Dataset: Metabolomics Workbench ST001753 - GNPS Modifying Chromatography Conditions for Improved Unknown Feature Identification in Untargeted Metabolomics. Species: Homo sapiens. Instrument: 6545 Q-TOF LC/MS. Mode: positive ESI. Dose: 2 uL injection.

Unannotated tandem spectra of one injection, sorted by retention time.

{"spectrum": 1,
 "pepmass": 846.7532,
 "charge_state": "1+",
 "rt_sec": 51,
 "ions": {"95.0800": 4.32,"123.1161": 4.56,"263.2693": 11.25,"547.5884": 54.83,"548.5950": 13.06,"549.6064": 100.00,"550.6096": 19.49,"551.6224": 10.87,"573.6141": 70.36,"574.6144": 11.71,"575.6307": 54.44,"576.6359": 13.09,"577.6486": 4.91,"601.6545": 48.12,"602.6623": 7.25,"829.9343": 11.76,"830.9393": 3.51}}

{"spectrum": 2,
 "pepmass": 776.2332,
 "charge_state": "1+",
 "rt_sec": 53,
 "ions": {"73.0470": 4.38,"223.0637": 20.45,"281.0512": 33.47,"282.0519": 5.01,"297.0824": 19.42,"298.0825": 3.58,"341.0175": 12.54,"355.0698": 50.88,"356.0704": 8.20,"371.1015": 100.00,"372.1017": 22.81,"429.0882": 33.84,"430.0887": 8.77,"445.1196": 40.09,"446.1204": 10.66,"503.1069": 21.33,"504.1074": 7.39,"519.1375": 4.55}}

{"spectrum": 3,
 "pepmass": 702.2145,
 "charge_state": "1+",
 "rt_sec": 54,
 "ions": {"73.0468": 8.44,"147.0636": 3.59,"149.0429": 4.08,"221.0831": 5.04,"223.0636": 34.11,"224.0643": 3.23,"266.9999": 8.14,"281.0528": 13.93,"282.0506": 4.02,"297.0829": 27.25,"298.0862": 3.54,"341.0171": 19.10,"355.0698": 74.46,"356.0716": 15.59,"369.3502": 6.41,"370.3557": 4.04,"371.1016": 100.00,"372.1031": 20.07,"429.0890": 61.96,"430.0896": 14.56,"445.1198": 40.70,"446.1207": 10.99}}

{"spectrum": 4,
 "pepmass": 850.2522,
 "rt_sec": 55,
 "ions": {"73.0461": 6.36,"223.0636": 7.53,"281.0515": 16.35,"297.0819": 13.82,"313.2708": 4.68,"355.0704": 44.04,"356.0703": 10.41,"371.1009": 59.57,"372.1009": 12.09,"429.0864": 15.78,"430.0945": 6.48,"445.1211": 30.76,"446.1195": 5.76,"503.1051": 11.00,"519.1392": 5.46,"549.4853": 8.47,"550.4903": 8.32,"551.5032": 60.30,"552.5056": 8.67,"575.5021": 4.85,"576.5089": 18.85,"577.5187": 100.00}}

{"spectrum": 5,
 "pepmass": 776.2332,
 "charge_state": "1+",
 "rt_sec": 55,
 "ions": {"73.0468": 7.99,"99.0778": 6.51,"221.0804": 7.42,"223.0626": 20.00,"253.1380": 5.86,"281.0503": 45.39,"297.0817": 30.03,"341.0166": 14.38,"355.0698": 48.80,"361.3074": 7.89,"371.1013": 100.00,"372.1011": 10.89,"421.3301": 5.76,"428.2812": 7.62,"429.0891": 37.33,"430.0806": 7.65,"430.3722": 7.36,"445.1180": 37.60,"446.1173": 10.48,"503.1044": 24.29,"504.1076": 6.66,"757.6238": 6.92}}

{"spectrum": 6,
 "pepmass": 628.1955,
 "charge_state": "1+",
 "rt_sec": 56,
 "ions": {"59.0589": 4.76,"73.0462": 7.34,"95.0850": 5.93,"149.0440": 4.78,"223.0634": 14.21,"250.2555": 9.10,"262.2534": 100.00,"264.2675": 56.08,"280.2642": 5.64,"281.0512": 10.03,"282.2782": 9.23,"297.0791": 5.30,"299.1387": 15.14,"355.0692": 52.12,"356.0674": 7.90,"371.1017": 53.63,"372.1023": 11.37,"429.0857": 11.97,"445.1208": 6.63,"501.4633": 5.19,"598.5936": 5.15,"610.5862": 25.22}}

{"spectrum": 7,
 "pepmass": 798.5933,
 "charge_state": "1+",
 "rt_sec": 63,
 "ions": {"184.0731": 100.00,"185.0766": 4.05,"780.5521": 25.00,"781.5536": 7.62}}

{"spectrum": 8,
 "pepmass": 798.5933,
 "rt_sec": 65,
 "ions": {"184.0730": 100.00,"780.5546": 14.58,"781.5513": 4.15}}

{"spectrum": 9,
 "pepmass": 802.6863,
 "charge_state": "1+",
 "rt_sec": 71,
 "ions": {"45.0451": 35.79,"83.0845": 9.44,"121.0505": 11.68,"184.0722": 100.00,"185.0752": 6.92,"225.0332": 4.91,"310.9247": 9.44,"592.2404": 8.15,"623.5709": 3.71,"628.4334": 3.13,"770.1599": 3.98,"802.6871": 58.25}}

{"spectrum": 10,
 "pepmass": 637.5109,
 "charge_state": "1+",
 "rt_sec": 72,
 "ions": {"45.0457": 100.00,"59.0595": 18.14,"109.0991": 7.28,"181.1226": 15.08,"219.1719": 16.66,"237.1817": 18.60,"279.2311": 8.18,"307.2043": 15.76,"311.2433": 4.71,"333.1002": 3.70,"523.4012": 6.46,"562.3207": 3.53,"581.2380": 19.74,"582.2324": 6.35,"585.4159": 5.39,"591.5752": 6.20,"593.5844": 8.58,"594.4593": 7.69,"621.4622": 6.74}}

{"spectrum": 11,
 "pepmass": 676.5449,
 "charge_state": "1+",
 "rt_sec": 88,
 "ions": {"59.0612": 8.51,"69.0321": 8.74,"115.0720": 3.31,"139.1118": 8.53,"149.1337": 3.24,"184.0724": 100.00,"185.0765": 32.71,"265.2528": 3.74,"338.3396": 12.90,"339.3429": 7.50,"597.4017": 4.14,"676.5474": 15.43}}

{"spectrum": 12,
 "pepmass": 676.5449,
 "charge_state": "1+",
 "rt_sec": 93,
 "ions": {"124.9991": 7.54,"169.0827": 3.48,"183.1141": 3.83,"184.0190": 4.87,"184.0740": 100.00,"185.0751": 41.48,"262.1584": 3.18,"318.0854": 4.53,"327.2139": 5.91,"338.1030": 3.99,"339.3422": 3.51,"456.3152": 4.12,"676.5406": 23.73}}

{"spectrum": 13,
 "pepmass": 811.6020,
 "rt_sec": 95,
 "ions": {"60.0806": 3.05,"104.1062": 6.12,"184.0734": 100.00,"185.0745": 6.35,"632.6355": 4.31,"793.6802": 5.00,"811.6036": 44.07}}

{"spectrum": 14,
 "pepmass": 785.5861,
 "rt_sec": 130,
 "ions": {"184.0732": 100.00,"603.5384": 6.53,"785.5852": 26.76}}

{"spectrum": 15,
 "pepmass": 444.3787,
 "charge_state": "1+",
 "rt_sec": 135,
 "ions": {"45.0443": 25.56,"59.0605": 100.00,"108.0425": 9.32,"132.0869": 4.51,"133.0945": 9.53,"160.0727": 5.65,"178.0910": 3.88,"198.0801": 19.15,"247.1728": 10.42,"291.2271": 9.34,"293.1585": 8.44,"300.2738": 3.78,"313.2753": 4.10,"325.2706": 14.90,"367.0262": 3.97,"370.2756": 8.22,"396.1035": 9.86,"413.1660": 9.61,"427.3207": 3.39,"444.3784": 13.51}}

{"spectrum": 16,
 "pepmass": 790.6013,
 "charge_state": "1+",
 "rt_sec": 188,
 "ions": {"45.0332": 18.54,"184.0717": 100.00,"184.1080": 6.01,"185.0765": 53.27,"185.1147": 25.07,"309.1907": 27.85,"455.0911": 11.61,"460.2831": 16.95,"506.3647": 17.29,"591.3619": 36.98,"611.5711": 5.12,"628.5837": 7.82,"747.1708": 6.70,"756.5342": 14.96,"783.1322": 37.17}}

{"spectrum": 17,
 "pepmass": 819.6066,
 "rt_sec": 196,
 "ions": {"104.1078": 3.79,"111.1182": 3.55,"184.0728": 100.00,"185.0762": 6.55,"636.4914": 3.20,"819.6060": 62.11}}

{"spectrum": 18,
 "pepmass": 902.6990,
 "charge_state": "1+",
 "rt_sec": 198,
 "ions": {"86.0946": 11.76,"87.0425": 10.60,"138.0933": 2.18,"165.1269": 7.84,"184.0735": 62.21,"185.0812": 2.43,"229.1872": 2.38,"334.9637": 3.28,"507.2550": 2.35,"603.5331": 2.51,"839.5346": 2.16,"845.6275": 3.05,"849.5047": 4.61,"902.6967": 100.00}}

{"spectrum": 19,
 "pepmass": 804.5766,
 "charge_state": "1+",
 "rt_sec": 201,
 "ions": {"45.0440": 7.20,"87.1004": 3.33,"89.0597": 5.77,"89.0740": 3.07,"133.0867": 3.39,"147.0474": 5.76,"184.0725": 100.00,"185.0686": 9.45,"273.1744": 4.02,"405.1690": 10.17,"418.3104": 10.38,"621.4885": 3.49,"698.1135": 10.65,"706.5780": 3.21,"745.4500": 7.71,"745.4814": 7.78,"746.4637": 5.90,"804.5833": 83.94}}

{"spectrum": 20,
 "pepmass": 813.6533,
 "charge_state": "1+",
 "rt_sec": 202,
 "ions": {"184.0733": 100.00,"185.0755": 4.57}}

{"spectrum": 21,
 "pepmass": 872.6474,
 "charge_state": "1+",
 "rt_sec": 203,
 "ions": {"162.9531": 3.45,"184.0727": 88.77,"185.0728": 9.90,"813.4854": 6.63,"814.5900": 3.32,"815.5301": 3.40,"872.6465": 100.00}}

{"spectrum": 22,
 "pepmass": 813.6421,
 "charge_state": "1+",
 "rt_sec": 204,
 "ions": {"184.0737": 100.00,"185.0753": 5.65,"186.0774": 7.01}}

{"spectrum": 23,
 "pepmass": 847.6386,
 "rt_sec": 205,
 "ions": {"45.0335": 3.07,"162.9541": 4.90,"184.0732": 100.00,"185.0747": 4.04,"790.5760": 6.14,"847.6370": 50.78}}

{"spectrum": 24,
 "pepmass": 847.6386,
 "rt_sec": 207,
 "ions": {"86.0958": 4.52,"104.1067": 3.27,"184.0734": 100.00,"186.0776": 4.75,"789.4639": 3.08,"790.5884": 3.14,"847.6374": 44.43}}

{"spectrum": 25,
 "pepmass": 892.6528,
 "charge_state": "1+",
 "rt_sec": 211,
 "ions": {"72.0799": 3.56,"184.0746": 15.62,"478.3310": 4.52,"834.5994": 100.00,"835.6054": 35.91}}

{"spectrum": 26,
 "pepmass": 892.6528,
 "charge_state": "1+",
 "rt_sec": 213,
 "ions": {"184.0738": 39.89,"230.2438": 5.19,"819.1408": 3.06,"832.5913": 3.27,"834.5992": 100.00,"835.6026": 29.00,"874.6541": 5.91}}

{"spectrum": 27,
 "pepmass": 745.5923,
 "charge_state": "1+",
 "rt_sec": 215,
 "ions": {"184.0723": 100.00,"185.0752": 6.45,"745.5910": 55.96}}

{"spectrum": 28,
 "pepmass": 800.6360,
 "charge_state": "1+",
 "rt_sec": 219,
 "ions": {"60.0815": 4.91,"86.0974": 11.10,"124.9994": 5.82,"184.0726": 100.00,"185.0777": 7.92,"186.0744": 5.49,"742.5790": 4.26,"800.6308": 84.52}}

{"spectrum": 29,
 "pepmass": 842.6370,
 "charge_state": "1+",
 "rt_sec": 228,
 "ions": {"162.9807": 4.60,"184.0726": 45.68,"784.5829": 100.00,"785.5889": 25.29}}

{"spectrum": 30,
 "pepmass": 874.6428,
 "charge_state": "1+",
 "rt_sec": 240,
 "ions": {"124.9942": 3.03,"184.0730": 38.92,"759.5754": 5.09,"760.5826": 18.33,"761.4583": 4.56,"761.5857": 100.00,"762.5960": 13.32}}
